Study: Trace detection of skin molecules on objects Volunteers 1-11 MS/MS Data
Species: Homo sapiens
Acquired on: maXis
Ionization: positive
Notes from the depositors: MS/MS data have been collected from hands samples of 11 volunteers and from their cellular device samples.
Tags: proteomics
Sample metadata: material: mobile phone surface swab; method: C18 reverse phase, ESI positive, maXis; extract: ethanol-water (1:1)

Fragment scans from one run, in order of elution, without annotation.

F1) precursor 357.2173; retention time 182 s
250.1546 100
357.2151 71
216.1229 58
143.0943 38
156.1020 30
202.1097 21
166.1024 18
123.1137 17
159.0630 17
217.1313 16
251.1592 14
78.0036 14
184.1329 13
326.1535 13
176.0928 13
227.1398 13
267.0947 13
355.2774 13
210.0842 12
329.1416 12
133.0641 12
261.0960 12
284.1335 12
331.2196 12
151.0348 12
203.1123 12
102.0918 12
225.0642 12
284.1905 12
322.1931 12
240.1591 11
324.2073 11
187.0265 11
251.0962 11
274.9329 11
325.0984 11

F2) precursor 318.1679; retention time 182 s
318.1646 100
253.0824 14
270.1686 13
151.0397 12
179.0143 12
226.1007 12
281.1476 12
257.2729 11
287.0879 11
163.0737 10
187.0673 10
294.0548 10
299.1496 10
303.0270 10
207.1124 10
296.0670 10
299.1171 10
316.2694 9
137.1140 9
177.0532 9
223.1735 9
225.1149 9
310.6741 9
257.0847 9
264.0642 9
277.0541 9
292.0868 9
220.1532 8
218.0248 8
267.9893 8
220.0175 7
306.1023 7
316.1527 7
137.0558 7
277.0309 7
181.0504 7

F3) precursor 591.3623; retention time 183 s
591.3636 100
133.0874 41
237.1328 34
411.1530 34
107.0458 31
310.1695 31
268.0577 31
278.1742 31
403.0670 31
221.1431 29
508.7215 28
89.0585 27
432.3372 26
578.1627 26
177.1092 25
265.1542 25
371.1086 24
371.2312 24
312.0919 23
567.0643 23
462.6846 22
485.2899 22
307.1831 22
503.3090 22
275.1374 21
373.0997 21
550.2498 21
181.0504 20
453.0878 20
518.2171 20
112.9802 20
128.0669 20
381.2302 20
450.1757 20
459.0426 20
547.3378 20

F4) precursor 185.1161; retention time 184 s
185.1182 100
145.1058 22
84.9565 21
174.9819 21
168.1130 19
151.0691 15
101.9533 15
143.9581 14
95.0864 13
183.1815 11
131.0051 11
95.0108 7

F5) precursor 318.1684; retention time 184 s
318.1661 100
107.0520 20
87.0467 19
227.0078 19
272.1042 19
284.0683 18
183.1492 18
128.9847 18
120.0772 17
133.1032 17
316.2165 17
189.0967 16
280.1315 16
137.0628 15
145.8302 15
299.1474 15
217.0598 15
256.0877 15
273.0005 15
259.0946 15
219.9703 14
201.0088 14
286.0645 14
291.0647 14
187.0755 13
252.2005 13
281.1781 13
301.0914 13
161.1013 13
147.1180 12
241.0755 12
281.1608 12
179.1075 11
225.0463 11
261.1025 11
297.1152 11

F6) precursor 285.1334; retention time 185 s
285.1324 100
200.1156 12
151.0395 8
147.0695 8
191.0157 8
231.8061 8
268.2104 7
270.1580 7
249.1520 7
177.9618 7
250.1356 7
257.0940 7
241.2079 6
265.1671 6
117.0517 6
129.1020 6
248.1829 6
250.7147 6
181.0465 6
233.8455 6
243.0710 6
277.7825 6
158.1236 5
265.2287 5
267.1139 5
256.1191 5
265.0927 5
101.9350 5
262.9468 4
269.0971 4

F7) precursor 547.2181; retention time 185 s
547.2139 100
285.1297 34
286.1315 28
434.6722 11
417.6628 11
305.1481 10
236.1443 10
209.1596 9
333.1694 9
197.0159 9
251.1116 9
272.1366 9
456.1277 9
545.6700 9
505.3665 9
249.1457 8
274.0626 8
413.6647 8
456.1702 8
264.0833 8
544.7438 8
92.9208 8
203.0523 8
445.1759 8
523.6228 8
419.1396 7
531.6817 7
544.7067 7
268.1648 7
175.0263 7
227.0568 7
243.1578 7
285.1834 7
427.3679 7
522.1720 7
545.1942 7

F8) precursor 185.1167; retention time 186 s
185.1150 100
133.9832 17
143.9937 16
153.0751 16
159.9721 14
181.1305 13
100.0562 8
146.9634 8

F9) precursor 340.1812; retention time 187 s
340.1792 100
282.1453 38
315.0818 37
173.0585 34
338.2090 33
328.1101 32
147.0913 31
234.0767 31
251.8245 31
316.0640 30
191.9570 30
221.0362 29
123.0439 29
201.0000 29
299.1547 28
245.0658 27
304.1634 27
99.9747 27
302.1722 27
313.1572 27
322.1963 27
89.0565 25
338.1176 24
205.0439 24
159.0001 23
181.0475 23
183.0602 23
207.0938 23
338.1630 23
307.0788 22
166.0792 21
321.1334 20
217.0624 20
319.1193 20
163.0710 19
165.0887 19

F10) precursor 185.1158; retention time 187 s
185.1137 100
148.0844 27
113.0562 24
84.9605 23
99.0660 23
181.9425 23
114.9568 22
162.0415 22
116.0255 22
109.0677 21
163.1146 20
163.9357 19
161.9656 18
173.0428 18
127.1008 9
130.0324 3

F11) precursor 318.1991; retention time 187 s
155.0946 100
167.0331 89
165.0530 75
181.0422 75
133.0887 61
294.0613 59
89.0606 57
307.6873 54
200.0762 52
316.2030 52
146.0944 51
252.0897 49
80.9520 46
249.0391 46
180.9913 44
296.9023 44
316.1729 44
227.0615 43
126.0938 42
170.9978 42
202.0447 41
185.0785 39
230.0110 39
157.0799 38
256.2656 38
160.9572 37
318.2033 37
109.1030 36
243.9183 36
164.9968 35
270.2043 35
297.0965 35
213.9908 34
226.1573 34
243.0276 34
289.0692 34

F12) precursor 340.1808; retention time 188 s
340.1797 100
167.0832 20
338.1989 19
307.1856 19
330.6952 19
127.0405 18
298.2683 18
321.0733 18
144.1468 17
192.0235 17
295.1884 16
153.0778 16
301.0881 16
133.0803 15
181.0505 15
105.0307 15
324.1634 15
180.9569 14
279.1671 14
316.1459 14
293.1758 13
276.2009 13
178.0922 13
282.7241 13
176.0491 12
268.1882 12
244.1145 12
225.1091 11
248.9265 11
325.0915 11
260.1201 11
338.0707 10
338.1036 10
285.1202 9
303.0515 9
300.1708 9

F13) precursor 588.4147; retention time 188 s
588.4115 100
358.1852 8
570.4076 8
321.1981 7
524.6119 7
243.0560 6
392.1300 6
506.1592 6
540.1960 5
107.0830 5
323.1293 5
329.1526 5
567.3135 5
333.0140 5
449.1343 5
341.1494 5
458.1954 5
264.1291 5
297.1154 5
328.1251 5
334.0819 5
418.8636 5
546.1430 5
235.0976 5
263.1216 5
285.1319 5
453.1686 5
512.0874 5
240.0237 5
541.6809 5
567.3679 5
270.1263 5
287.0646 5
530.6468 5
552.3282 4
586.2059 4

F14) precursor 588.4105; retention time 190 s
588.4083 100
310.0366 12
482.1932 12
209.1197 10
426.1630 9
523.2733 9
322.1147 9
401.1927 9
209.0513 9
391.1420 9
449.2396 9
525.2816 9
576.1896 9
324.1955 8
503.1611 8
337.0766 8
496.6554 8
499.9141 8
369.2108 8
300.9707 8
430.1443 8
570.4047 8
576.9202 8
135.1509 7
192.0124 7
262.1384 7
161.0609 7
269.1367 7
305.1289 7
499.1762 7
373.1652 7
457.1443 7
256.0845 7
279.0441 7
445.1011 7
556.1769 7

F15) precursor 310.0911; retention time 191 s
129.0525 100
228.0676 94
263.0828 90
216.0793 89
156.0548 87
211.0900 84
295.1952 84
194.0627 80
214.0755 77
199.1380 76
279.1271 76
155.1082 74
251.1562 73
109.0263 70
191.0710 70
113.0585 69
208.7661 64
219.0186 64
227.0618 64
242.9288 64
266.0817 61
300.0915 61
98.1044 60
253.0921 59
264.0191 59
276.1777 59
292.1499 59
121.0381 56
254.0707 54
95.0825 53
226.9989 53
190.9968 51
217.0833 51
245.0680 51
257.1806 51
288.0561 51

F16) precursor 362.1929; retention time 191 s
362.1938 100
344.2014 12
304.1780 11
263.0824 10
300.0846 10
125.0843 9
351.1361 9
309.2317 9
331.8064 9
253.0446 9
310.0961 9
340.1399 9
266.1044 8
213.1017 8
99.0404 8
322.2004 8
258.1831 8
217.1038 8
253.9819 8
250.0794 7
146.0850 7
155.0750 7
133.0803 7
310.1732 7
114.0886 7
192.0372 7
249.1493 7
167.0714 7
312.1167 7
239.1401 7
306.2208 7
327.1602 7
206.1279 6
236.9063 6
305.1845 6
343.1359 6

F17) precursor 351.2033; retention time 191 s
310.0896 100
166.0891 52
232.1276 49
89.0623 30
193.0390 29
219.1099 27
190.0634 25
299.0382 25
139.0515 25
209.0701 25
188.1056 25
282.0422 24
349.2143 24
157.0378 23
211.1176 23
219.0275 23
221.1400 23
306.1964 23
97.0671 22
270.0086 22
271.0947 22
152.0436 21
133.0849 21
173.0117 21
181.0478 21
245.0911 21
308.1449 21
163.0789 20
187.0783 20
293.1689 20
160.0932 20
263.0731 20
328.0998 20
335.1551 19
153.9921 19
157.0104 19

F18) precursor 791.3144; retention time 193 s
603.2037 100
604.2090 25
441.1433 12
255.0799 9
353.1965 8
713.7168 8
531.0823 7
228.0610 7
453.2516 7
489.6597 7
525.3275 7
339.0954 6
469.2408 6
430.1982 6
292.1347 6
457.1233 6
367.1998 6
726.0220 6
309.0849 6
517.1904 6
564.0378 6
379.1946 6
640.6739 6
669.5919 6
364.1572 5
375.1140 5
391.1343 5
416.1125 5
429.1922 5
611.2971 5
677.1838 5
185.0383 5
334.0238 5
563.5372 5
552.0012 5
599.2748 5

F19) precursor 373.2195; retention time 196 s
219.0685 100
211.1685 89
188.0997 76
255.0193 73
305.0558 71
210.1141 69
318.6969 66
346.0967 66
362.2389 65
175.0923 64
241.0785 64
265.1707 64
117.0475 60
352.2025 60
355.1162 59
163.0991 56
329.1812 56
373.2171 56
169.0193 55
209.1167 54
133.0871 53
193.0886 52
247.0627 52
271.1142 52
371.2158 52
89.0639 51
267.0565 51
344.6848 51
175.1476 49
227.0587 49
345.1428 49
305.0940 48
341.1565 47
349.0928 46
309.0531 45
177.9328 44

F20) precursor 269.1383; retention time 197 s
269.1361 100
254.9656 11
182.0877 10
209.0796 10
199.1382 9
187.1029 8
226.0202 8
179.1768 8
149.1296 7
185.1330 7
124.0035 7
137.0536 7
233.1561 7
251.0412 7
107.0482 7
231.1561 7
258.2248 7
93.0744 6
244.0555 6
209.1083 6
82.0619 6
86.0956 6
149.0689 6
159.0005 6
252.1660 6
96.0879 5
253.0859 5
255.1657 5
232.1369 5
126.0673 5
265.8483 5
251.2919 4
250.1173 4

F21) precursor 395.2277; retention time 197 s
89.0601 100
133.0883 67
146.0947 46
246.0450 46
232.1005 44
166.0847 43
293.1452 43
188.1073 43
188.1299 43
254.1342 43
232.1285 41
391.1871 40
374.1150 39
385.2253 39
243.1553 38
262.1561 38
193.0805 37
381.9144 37
302.0622 36
114.0525 35
362.7164 35
106.0032 35
393.2268 35
283.1825 34
362.8604 34
392.6878 33
393.2731 33
334.1838 33
163.0765 32
149.8445 31
203.1151 31
276.1481 31
281.1779 30
373.2154 30

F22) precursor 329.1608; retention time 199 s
329.1576 100
242.0832 27
245.0443 26
223.0606 24
188.0670 22
267.0915 22
183.0604 21
285.1099 20
312.1763 20
225.0940 19
217.0714 18
268.2043 17
327.2284 17
306.8578 16
150.0685 15
237.0011 15
307.1088 14
240.1068 14
263.0988 12
295.1882 12
309.1616 12
237.9144 11
291.0952 11
269.1236 11
239.1400 10
237.8286 9
239.8172 9
237.8040 8
277.0773 7
326.8472 7
261.0832 6
193.1218 5

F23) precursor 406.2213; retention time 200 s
406.2178 100
89.0630 43
177.1151 35
203.0242 24
221.1437 24
385.7168 24
248.1800 23
102.0697 22
180.0775 21
155.0963 21
243.1425 20
133.0857 20
231.0953 20
186.0323 20
225.0760 19
254.1529 19
211.8029 17
370.2622 17
181.0477 17
223.0784 16
265.1606 16
113.0605 16
175.0949 16
374.8381 16
404.7177 15
193.0913 15
395.2274 15
313.1996 15
341.2409 15
324.1308 14
233.0647 14
395.7178 14
131.0733 14
359.1264 14
165.8282 13
193.1300 13

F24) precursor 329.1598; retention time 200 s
329.1566 100
181.0557 26
109.0677 23
167.0984 23
111.0751 23
133.0664 23
138.0658 23
284.1334 23
183.0818 22
310.0504 22
297.0636 21
165.0889 21
205.1352 19
313.1504 19
272.1368 19
281.9250 18
309.1720 18
302.0791 18
211.0799 17
256.0334 17
97.0650 17
243.0898 17
304.8647 17
269.1267 16
303.2867 16
125.0620 15
271.1502 15
308.0783 15
319.1728 15
237.8775 15
243.1177 15
164.9969 15
91.0610 14
99.0403 14
231.1255 14
157.9837 13

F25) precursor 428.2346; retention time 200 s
428.2316 100
276.1522 10
426.2220 8
239.0784 7
277.0912 7
285.0829 7
417.7454 7
426.2502 7
156.1442 7
188.1078 7
254.2005 7
236.1384 6
89.0585 6
338.0667 6
417.2360 6
364.1681 6
395.2353 6
134.0939 6
419.6817 6
245.1470 5
425.7253 5
140.0711 5
317.0055 5
136.0772 5
210.1130 5
399.1872 5
182.0848 5
254.1434 5
306.1126 5
333.0971 5
372.6848 5
123.0440 5
233.0404 5
288.1638 5
272.0811 5
236.0650 4

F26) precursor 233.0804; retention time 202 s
233.0801 100
211.1225 11
211.0972 10
201.1102 9
171.0837 8
127.0718 8
175.0949 7
200.0905 7
197.0245 5
205.0013 5
156.8259 5
159.0604 4

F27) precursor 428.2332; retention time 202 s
428.2306 100
249.9220 7
276.1609 7
300.1878 7
406.6566 7
273.0300 7
114.1352 7
312.0111 6
348.2349 6
210.1190 6
272.9511 6
417.7360 6
101.0595 6
332.0960 6
411.2457 6
133.0871 6
298.1684 6
417.2356 6
426.2125 6
263.1019 6
367.1231 6
418.2406 6
425.7294 6
165.0556 5
97.0611 5
251.0772 5
336.8719 5
87.0448 5
376.1021 5
409.0827 5
426.7190 5
232.1295 5
246.1226 5
287.1452 5
309.1405 5
314.1472 5

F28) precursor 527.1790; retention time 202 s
181.0486 100
185.0818 44
182.0534 31
183.0495 19
199.0571 14
413.1678 14
486.9957 14
211.1030 13
473.3116 13
379.2057 13
338.1288 12
447.1298 12
310.1344 12
383.0808 12
403.1149 11
87.0429 11
167.0316 11
241.0692 11
154.0586 11
386.2575 11
186.0865 11
242.1604 11
325.0840 11
86.8946 11
265.0670 11
301.1051 11
268.0967 10
298.0791 10
184.9921 10
279.1568 10
227.0886 10
462.8043 10
327.1959 9
344.1126 9
275.0845 9
293.1074 9

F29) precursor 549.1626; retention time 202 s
549.1577 100
367.1989 17
507.4751 15
217.0450 14
366.1977 14
382.7383 13
546.3377 13
367.9734 13
547.2703 13
362.1442 13
547.1794 13
273.0596 12
107.0479 12
425.6514 11
265.1350 11
388.2952 11
368.2252 11
489.5887 11
351.1619 10
372.2166 10
242.1264 10
341.2703 10
109.0677 10
150.0611 10
215.0892 10
468.1207 10
346.1670 10
483.2590 10
213.0813 9
493.2127 9
365.1308 9
375.1693 9
397.0522 9
333.9398 9
353.1026 9
490.2137 9

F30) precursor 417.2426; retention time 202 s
233.0775 100
234.0857 31
166.0862 27
232.1258 25
175.1186 20
127.0830 18
177.1272 18
144.0702 17
399.2309 16
395.9473 15
89.0576 15
389.1500 15
236.1384 14
254.1434 14
188.1024 14
189.0446 14
358.1810 14
138.0284 13
162.0543 13
368.9011 13
384.1520 13
406.1594 13
133.0849 13
167.0727 13
263.0922 13
205.1331 13
328.1968 13
415.1945 13
217.1065 12
401.1248 12
283.1754 12
401.2102 12
231.0590 12
301.1672 11
235.0917 11
415.1501 11

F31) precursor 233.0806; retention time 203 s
233.0788 100
218.0746 15
211.1318 12
186.1815 10
134.8411 10
193.8410 9
216.9248 9
127.8824 8
211.9823 8
193.7967 3

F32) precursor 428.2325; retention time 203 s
428.2331 100
177.1117 99
245.0639 90
232.0607 52
89.0593 51
401.9536 51
236.0782 50
188.1053 49
243.7632 47
231.0167 44
342.0827 44
412.2626 44
80.0669 44
137.0557 43
136.0749 41
139.1288 40
408.1820 40
415.2523 40
155.0996 39
219.1185 39
373.1918 39
247.0720 38
329.1667 38
99.0759 37
238.1537 37
272.0909 37
199.1294 36
205.1238 34
335.6720 34
262.1704 33
202.0844 32
370.0440 32
425.2871 32
113.0541 32
235.1065 32
324.2274 32

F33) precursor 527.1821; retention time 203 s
181.0490 100
185.0832 30
199.0631 27
343.0952 24
325.0966 21
326.0959 19
524.3008 17
142.0126 15
411.6974 15
524.2424 14
378.1607 14
525.2626 14
432.1799 14
503.7899 14
275.0811 13
481.6732 13
483.1715 13
439.0999 13
468.1593 13
200.0595 12
269.1430 12
438.1793 12
153.0555 12
182.0471 12
183.0603 12
207.1031 12
461.1840 11
472.1397 11
277.0970 11
353.1138 11
447.2590 11
97.0278 11
231.0681 11
311.0632 11
419.1847 11
185.1213 10

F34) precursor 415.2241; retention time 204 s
233.0776 100
380.0698 19
188.1051 17
235.1412 17
133.0868 15
206.1305 14
394.2355 14
396.2322 14
133.0251 14
231.1074 14
267.1823 14
330.1308 14
391.1180 14
165.1169 13
147.0672 13
271.1501 13
130.1006 13
202.1268 13
232.1304 13
282.2089 13
405.1099 13
149.0662 12
378.2767 12
413.3213 12
116.0705 12
234.0827 12
278.1021 12
361.1494 12
197.0412 11
248.0922 11
269.1299 11
187.0836 11
205.1351 11
234.1225 11
327.0160 11
397.2305 11

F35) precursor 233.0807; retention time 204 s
233.0786 100
215.1359 18
211.1175 16
221.1133 15
145.0291 13
185.0111 12
228.1629 12
215.0630 10
110.1109 10
192.9892 10
173.0221 9
193.0969 7

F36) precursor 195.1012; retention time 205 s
195.0991 100
135.0508 35
177.0929 17
179.1128 16
104.9919 15
149.0205 14
137.0651 11

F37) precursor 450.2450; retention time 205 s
450.2434 100
133.0879 12
439.2710 10
285.1107 9
424.7617 9
433.2330 8
229.0771 7
421.1499 7
182.7914 6
144.0750 6
269.0518 6
448.2241 6
448.2525 6
179.0888 6
375.6897 6
319.6527 6
209.0794 5
247.0315 5
409.2115 5
129.0479 5
415.7674 5
140.0829 5
249.0833 5
417.7411 5
188.1024 5
233.0731 5
369.9601 5
202.0865 5
252.0363 5
434.2292 5
440.1217 5
419.1157 5
439.7571 5
249.1147 5
267.1500 5
387.1087 5

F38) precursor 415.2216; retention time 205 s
233.0792 100
234.0862 30
217.1447 18
413.2205 16
305.2191 15
111.0437 14
215.1359 14
269.1693 14
238.0771 13
365.1025 13
205.1283 13
205.1723 13
219.1275 13
314.9339 13
399.1278 13
407.2505 13
256.0558 12
307.0948 12
402.4963 12
355.1050 12
386.0881 12
102.0537 11
179.1021 11
269.1464 11
319.1125 10
397.1554 10
291.1427 10
309.1861 10
409.8878 10
413.1841 10
285.8459 9
301.0914 9
338.1326 9
359.1642 9
310.1625 9
411.0684 9

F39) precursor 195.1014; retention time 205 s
195.0996 100
178.0790 43
163.0764 35
163.0511 34
86.0587 30
149.0228 30
138.0543 28
135.0481 26
100.9557 23
121.0994 21
167.0703 19
136.8394 16
179.1102 8

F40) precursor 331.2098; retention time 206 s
331.2121 100
167.0780 17
329.2008 17
273.1848 17
287.1691 15
261.1316 15
272.8890 15
182.9179 15
329.1383 15
213.1164 14
191.0711 13
121.0994 13
329.2502 13
123.0441 12
186.9995 12
309.0954 12
137.0559 12
222.1113 12
257.0149 12
303.0931 12
249.0709 11
239.1003 10
286.0647 10
315.1248 10
205.1326 9
212.0927 9
271.1505 9
311.3514 6
171.0787 5
230.0658 5
